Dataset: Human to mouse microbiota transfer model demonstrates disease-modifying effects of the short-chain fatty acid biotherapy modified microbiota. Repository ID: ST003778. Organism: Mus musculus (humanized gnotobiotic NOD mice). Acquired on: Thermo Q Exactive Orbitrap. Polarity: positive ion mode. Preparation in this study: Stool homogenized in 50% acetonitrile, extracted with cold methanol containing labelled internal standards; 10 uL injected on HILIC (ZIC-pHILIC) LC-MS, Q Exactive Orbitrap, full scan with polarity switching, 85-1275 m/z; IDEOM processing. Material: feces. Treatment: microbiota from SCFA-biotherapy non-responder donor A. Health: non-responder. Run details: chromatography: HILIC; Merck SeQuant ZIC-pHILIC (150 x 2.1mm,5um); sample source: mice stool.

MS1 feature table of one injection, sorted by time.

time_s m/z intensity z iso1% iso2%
933 162.0876 1.5e6 - - -
933 283.1408 1.3e6 - - -
934 277.1400 3.7e6 - - -
934 248.1607 3.6e6 - - -
934 128.0708 2.7e6 - - -
934 469.2036 2.2e6 - - -
934 234.0977 1.8e6 - - -
934 380.1829 1.1e6 - - -
935 321.1295 2.9e6 1 18 -
935 291.1549 2.0e6 - - -
935 452.2143 1.3e6 - - -
935 166.0715 1.2e6 - - -
935 175.1082 1.0e6 - - -
936 272.1605 2.6e6 - - -
936 368.1940 1.7e6 - - -
936 332.1936 1.2e6 - - -
936 318.1668 1.1e6 - - -
937 265.0900 3.6e6 - - -
937 319.1483 3.3e6 - - -
937 327.1549 2.4e6 - - -
937 310.1136 1.8e6 - - -
937 299.1602 1.7e6 - - -
937 338.1641 1.6e6 - - -
938 259.1405 4.7e6 - - -
938 285.1445 3.0e6 - - -
938 238.0927 2.7e6 - - -
938 418.2305 1.6e6 - - -
938 184.0280 1.6e6 - - -
938 205.1189 1.4e6 - - -
938 401.1919 1.3e6 - - -
938 421.1930 1.1e6 - - -
938 288.1202 1.1e6 - - -
939 277.1227 2.5e6 - - -
939 375.1174 2.5e6 - - -
939 397.2335 1.4e6 - - -
939 220.0822 1.3e6 - - -
940 446.1954 1.3e6 - - -
940 406.2196 1.1e6 - - -
940 405.1981 1.1e6 - - -
941 150.0765 3.5e6 - - -
941 231.0981 2.9e6 - - -
941 340.1876 2.4e6 - - -
941 343.1867 1.9e6 - - -
941 316.1867 1.9e6 - - -
941 246.1090 1.6e6 - - -
941 272.1364 1.4e6 - - -
942 296.0982 3.3e6 - - -
942 365.1059 3.0e6 - - -
942 264.6192 2.1e6 2 30 -
942 241.1187 1.3e6 - - -
942 326.1448 1.2e6 - - -
942 436.1844 1.2e6 - - -
943 360.1757 3.6e6 - - -
943 195.0295 3.3e6 1 14 -
943 382.1721 3.0e6 - - -
943 408.1659 4.6e6 1 28 -
943 324.1292 2.7e6 - - -
943 284.1729 2.0e6 - - -
943 309.1814 1.3e6 - - -
944 445.1935 4.6e6 - - -
944 398.1327 4.0e6 - - -
944 420.1634 2.0e6 - - -
944 375.1989 1.2e6 - - -
945 206.1029 1.4e6 - - -
945 279.0481 1.3e6 - - -
945 406.1464 1.1e6 - - -
946 134.0814 2.5e6 - - -
947 290.0876 3.8e6 1 13 -
947 342.1664 3.3e6 - - -
947 273.0609 1.6e6 - - -
948 254.1239 2.5e6 - - -
948 444.2213 2.1e6 1 34 -
948 300.1922 1.3e6 - - -
950 429.0948 2.0e6 - - -
950 389.1180 1.5e6 - - -
950 176.1196 1.4e6 - - -
950 176.0826 1.0e6 - - -
950 310.1503 1.0e6 - - -
951 367.1140 1.8e6 1 26 -
951 347.1927 1.6e6 - - -
951 317.1454 1.5e6 - - -
951 176.0911 1.2e6 - - -
952 198.0854 4.0e6 - - -
952 222.6143 2.5e6 - - -
952 216.0571 2.1e6 - - -
953 354.1663 1.5e6 - - -
954 399.1445 3.2e6 1 18 -
954 127.0687 2.8e6 - - -
954 233.1249 2.7e6 - - -
954 434.2151 2.0e6 - - -
954 264.1712 1.4e6 1 28 -
954 312.1572 1.3e6 - - -
954 113.0711 3.4e6 - - -
954 177.1003 1.5e6 - - -
954 296.1612 1.3e6 - - -
955 298.1038 5.2e6 1 19 -
955 339.1546 2.4e6 - - -
955 209.1403 1.2e6 - - -
955 232.0820 1.1e6 - - -
956 269.1864 2.7e6 1 20 -
956 118.0613 1.7e6 - - -
956 324.1492 1.4e6 - - -
956 225.1238 1.2e6 - - -
956 115.0868 1.1e6 - - -
956 330.1185 9.9e5 - - -
957 176.1288 1.7e6 - - -
957 132.1022 1.2e6 - - -
957 110.0571 1.1e6 - - -
958 370.1727 4.9e6 - - -
958 492.1934 2.8e6 1 29 -
958 452.1762 1.8e6 - - -
959 275.1724 2.8e6 - - -
959 335.1576 1.3e6 - - -
959 303.1798 1.2e6 - - -
959 513.1222 1.2e6 - - -
959 324.1922 1.0e6 - - -
960 472.2083 4.4e6 - - -
960 168.0788 1.4e6 - - -
961 418.2046 2.0e6 1 37 -
961 266.1367 1.1e6 - - -
962 366.1299 2.0e6 1 31 -
962 200.6012 1.8e6 - - -
962 132.0658 1.6e6 - - -
962 273.1377 1.0e6 - - -
964 351.1762 3.5e6 - - -
964 221.0773 1.4e6 - - -
965 319.1616 3.5e6 1 19 -
965 209.6065 1.9e6 - - -
965 260.1359 1.8e6 - - -
965 486.1824 1.8e6 - - -
965 266.1868 1.3e6 - - -
965 373.1603 1.2e6 - - -
965 390.1996 1.2e6 - - -
965 233.1501 3.4e6 1 13 -
965 428.1768 2.6e6 - - -
965 246.1271 1.9e6 - - -
965 144.1022 1.5e6 - - -
965 285.1442 1.3e6 - - -
965 343.1732 1.3e6 - - -
965 253.1188 1.0e6 - - -
966 257.1500 3.9e6 1 15 -
966 393.1867 1.2e6 1 39 -
967 271.1288 3.1e6 - - -
967 314.1836 1.7e6 - - -
967 325.1135 1.3e6 - - -
967 296.1344 1.2e6 - - -
967 256.1065 1.2e6 - - -
967 291.1678 1.2e6 - - -
968 473.2117 1.4e6 - - -
968 295.1047 1.3e6 - - -
969 417.1861 3.8e6 - - -
969 382.0831 2.1e6 - - -
969 515.2731 1.3e6 - - -
969 307.0965 1.1e6 - - -
969 248.0881 1.1e6 - - -
971 286.1766 1.7e6 1 26 -
972 220.1192 1.7e6 2 22 -
972 261.1446 1.7e6 - - -
973 338.1832 4.0e6 1 19 -
973 291.1538 2.0e6 - - -
973 383.0786 1.4e6 - - -
973 289.0951 1.1e6 - - -
973 491.2482 1.0e6 - - -
974 361.1580 4.0e6 1 23 -
974 98.0601 1.7e6 - - -
974 407.2291 1.7e6 - - -
975 204.0984 5.0e6 1 12 -
975 463.2040 2.5e6 - - -
976 197.0984 3.4e6 - - -
977 172.0721 1.2e6 - - -
977 192.1388 1.4e6 - - -
978 289.1642 2.6e6 - - -
978 261.1564 2.5e6 - - -
979 94.9297 4.4e6 - - -
979 271.1409 3.4e6 2 31 -
979 404.2148 2.4e6 - - -
979 456.2132 1.9e6 - - -
981 146.1654 2.6e6 - - -
981 334.1615 1.9e6 - - -
982 232.1661 1.8e6 - - -
982 290.1468 1.3e6 - - -
982 285.1569 1.2e6 - - -
983 262.1517 3.7e6 - - -
983 289.1498 1.3e6 - - -
983 327.1548 1.2e6 - - -
984 326.0495 3.9e6 1 15 -
984 267.1349 1.5e6 - - -
985 163.0506 2.2e6 - - -
985 317.1467 1.6e6 - - -
985 190.0115 1.2e6 - - -
985 358.2097 1.1e6 - - -
985 236.1134 1.0e6 - - -
986 304.1618 3.2e6 - - -
986 234.1454 2.1e6 - - -
986 302.1546 1.4e6 - - -
986 347.1680 1.4e6 - - -
986 402.2023 1.2e6 - - -
987 264.0719 1.2e6 - - -
987 223.0929 1.2e6 - - -
988 261.0488 3.7e6 - - -
989 252.0484 1.1e6 - - -
989 361.1840 3.0e6 - - -
989 185.0562 1.6e6 - - -
990 300.0954 1.4e6 - - -
990 258.1452 1.3e6 - - -
991 274.1278 1.9e6 2 36 -
991 262.0500 1.4e6 - - -
991 311.0744 1.3e6 - - -
991 359.1806 1.1e6 1 29 -
992 531.2679 3.8e6 - - -
992 329.0981 2.2e6 1 18 -
992 377.1541 2.0e6 - - -
992 360.1670 1.2e6 - - -
993 148.0971 5.0e6 - - -
993 335.1007 2.6e6 - - -
993 296.1973 2.6e6 - - -
994 321.1781 2.5e6 1 23 -
995 276.1550 2.6e6 - - -
995 301.1165 1.1e6 - - -
996 204.1347 2.5e6 - - -
996 253.1189 1.3e6 - - -
996 175.0831 1.0e6 - - -
996 532.2700 1.0e6 - - -
996 268.1394 1.0e6 - - -
997 370.2170 1.8e6 - - -
997 285.1811 1.0e6 - - -
998 160.9018 4.9e6 - - -
999 329.1562 2.2e6 - - -
1000 393.2140 1.7e6 1 21 -
1000 471.2201 1.3e6 - - -
1000 413.2290 1.4e6 - - -
1001 491.3001 2.1e6 1 36 -
1001 96.9279 1.3e6 - - -
1002 132.1022 3.5e6 - - -
1002 350.1458 2.7e6 - - -
1002 717.4676 1.4e6 - - -
1002 309.1744 1.3e6 - - -
1002 194.8775 1.1e6 - - -
1003 417.1866 1.5e6 - - -
1004 407.2294 1.6e6 - - -
1007 527.1591 1.3e6 - - -
1008 337.1725 2.8e6 - - -
1008 178.8738 2.3e6 - - -
1009 403.2558 1.4e6 - - -
1010 257.0902 3.6e6 - - -
1010 346.1768 1.1e6 - - -
1011 364.1010 1.6e6 - - -
1011 347.2293 1.8e6 1 22 -
1012 270.0968 1.0e6 - - -
1013 544.1366 1.6e6 - - -
1013 359.1670 1.4e6 - - -
1013 285.0963 1.2e6 - - -
1015 160.1336 1.4e6 - - -
1017 555.2398 1.0e6 - - -
1018 584.1594 3.9e6 1 25 13
1018 308.1280 2.4e6 1 18 -
1018 546.2037 1.2e6 - - -
1019 287.1009 1.8e6 - - -
1019 227.1144 1.5e6 - - -
1020 346.0839 1.5e6 1 17 -
1022 654.2455 2.8e6 - - -
1022 563.2297 1.3e6 - - -
1022 420.1970 1.1e6 - - -
1022 309.0867 1.1e6 - - -
1022 255.1707 3.0e6 - - -
1022 362.1701 1.2e6 - - -
1023 279.1555 2.0e6 1 15 -
1023 449.2398 1.3e6 - - -
1024 272.6587 3.1e6 2 39 -
1024 685.2590 2.4e6 - - -
1025 399.2253 2.7e6 1 17 -
1025 218.1254 1.8e6 - - -
1025 345.1641 1.6e6 - - -
1025 341.1440 1.5e6 - - -
1025 371.1818 1.4e6 - - -
1025 216.1711 1.4e6 - - -
1025 233.1506 1.4e6 - - -
1025 516.2049 1.1e6 - - -
1025 347.1667 1.1e6 - - -
1025 235.1290 1.1e6 - - -
1025 675.1745 1.1e6 - - -
1026 338.1752 1.6e6 - - -
1026 395.0739 1.2e6 - - -
1027 485.8193 1.6e6 2 65 -
1028 706.1883 1.0e6 - - -
1029 490.1804 1.3e6 - - -
1030 293.1713 4.2e6 1 12 -
1030 816.2986 3.1e6 - - -
1030 349.1361 2.7e6 - - -
1030 369.1784 1.7e6 - - -
1030 837.2272 1.2e6 - - -
1030 188.1482 1.0e6 - - -
1031 705.1851 3.4e6 - - -
1031 544.3102 1.9e6 1 32 -
1033 391.1835 2.1e6 - - -
1033 817.3018 1.2e6 - - -
1034 222.1088 3.7e6 1 9 -
1038 176.1286 1.6e6 - - -
1039 978.3518 3.1e6 - - -
1039 344.1563 2.5e6 - - -
1039 352.1145 1.9e6 1 32 -
1040 201.1604 1.3e6 - - -
1041 365.1674 2.6e6 - - -
1041 867.2378 1.7e6 1 34 -
1041 327.1550 1.2e6 - - -
1042 367.1445 2.0e6 - - -
1042 979.3547 1.3e6 1 42 -
1043 453.2063 2.4e6 - - -
1044 162.0765 2.6e6 - - -
1044 847.3120 1.9e6 1 40 -
1044 277.1515 3.4e6 - - -
1044 425.2143 1.8e6 - - -
1045 1140.4061 1.5e6 - - -
1045 326.1442 1.4e6 - - -
1047 329.1569 1.5e6 - - -
1047 198.1131 1.2e6 - - -
1049 347.1222 2.7e6 1 22 -
1049 400.2079 2.5e6 - - -
1049 299.1723 2.2e6 - - -
1049 422.1701 1.9e6 1 33 -
1049 386.1915 1.1e6 - - -
1050 383.1236 2.8e6 1 16 -
1050 726.2669 1.2e6 2 54 -
1050 200.0560 1.1e6 - - -
1053 1008.3628 4.1e6 1 43 -
1053 331.1472 1.2e6 - - -
1054 313.1392 1.0e6 - - -
1055 160.0972 3.5e6 1 10 -
1056 277.1763 2.3e6 - - -
1056 660.7475 1.8e6 - - -
1057 302.1548 1.2e6 - - -
1058 291.1555 5.0e6 1 13 -
1058 660.2461 3.6e6 - - -
1058 346.1768 3.0e6 1 23 -
1058 390.2005 2.3e6 - - -
1058 359.2173 2.0e6 - - -
1058 178.1078 2.0e6 - - -
1058 438.2082 1.1e6 - - -
1059 267.1568 1.1e6 - - -
1060 741.2722 2.9e6 2 72 -
1061 675.7526 1.9e6 - - -
1061 1170.4176 1.5e6 - - -
1061 227.1009 1.5e6 - - -
1062 243.0747 2.3e6 - - -
1065 224.1134 3.5e6 - - -
1065 553.2249 1.3e6 1 28 -
1066 675.2505 2.8e6 1 27 -
1066 160.0761 1.3e6 - - -
1067 391.1833 1.9e6 - - -
1067 807.2916 1.0e6 - - -
1067 388.1838 1.0e6 - - -
1068 822.2989 2.3e6 2 66 -
1069 359.1676 1.3e6 - - -
1070 228.6141 1.4e6 - - -
1070 757.2790 1.1e6 - - -
1071 903.3249 1.2e6 2 91 -
1072 456.2205 4.5e6 1 24 -
1072 756.2770 2.3e6 2 62 -
1072 138.1029 9.9e5 - - -
1075 97.9914 2.7e6 - - -
1075 295.2019 1.8e6 - - -
1075 379.1834 1.2e6 - - -
1076 249.1448 1.1e6 - - -
1077 148.1533 2.8e6 - - -
1077 148.1172 1.6e6 - - -
1078 837.3037 1.7e6 2 60 -
1079 237.1602 1.1e6 - - -
1080 381.1869 1.4e6 - - -
1080 290.1461 1.3e6 - - -
1080 200.1288 1.1e6 - - -
1081 351.1763 3.9e6 - - -
1081 166.1230 1.3e6 - - -
1081 310.0755 1.3e6 - - -
1081 475.3260 1.1e6 - - -
1082 149.1309 2.3e6 - - -
1082 307.1772 1.6e6 - - -
1083 228.1801 1.4e6 - - -
1084 481.2146 5.0e6 - - -
1084 276.1960 1.6e6 - - -
1084 360.1655 1.1e6 - - -
1085 116.0820 4.0e6 - - -
1085 254.1502 3.9e6 1 15 -
1085 349.1757 1.7e6 - - -
1085 147.1130 1.4e6 - - -
1086 148.1238 3.2e6 - - -
1087 150.1375 2.3e6 - - -
1087 335.1591 1.6e6 - - -
1087 148.1819 1.3e6 - - -
1087 191.1032 1.1e6 - - -
1088 220.1548 4.9e6 1 13 -
1088 234.1128 1.1e6 - - -
1088 396.1868 1.0e6 - - -
1089 148.1210 4.5e6 - - -
1089 188.1763 2.6e6 - - -
1089 348.1925 1.9e6 1 24 -
1090 482.2183 1.2e6 - - -
1091 323.1970 2.4e6 1 20 -
1092 97.9914 3.0e6 - - -
1092 190.1078 1.5e6 - - -
1092 104.0707 1.1e6 - - -
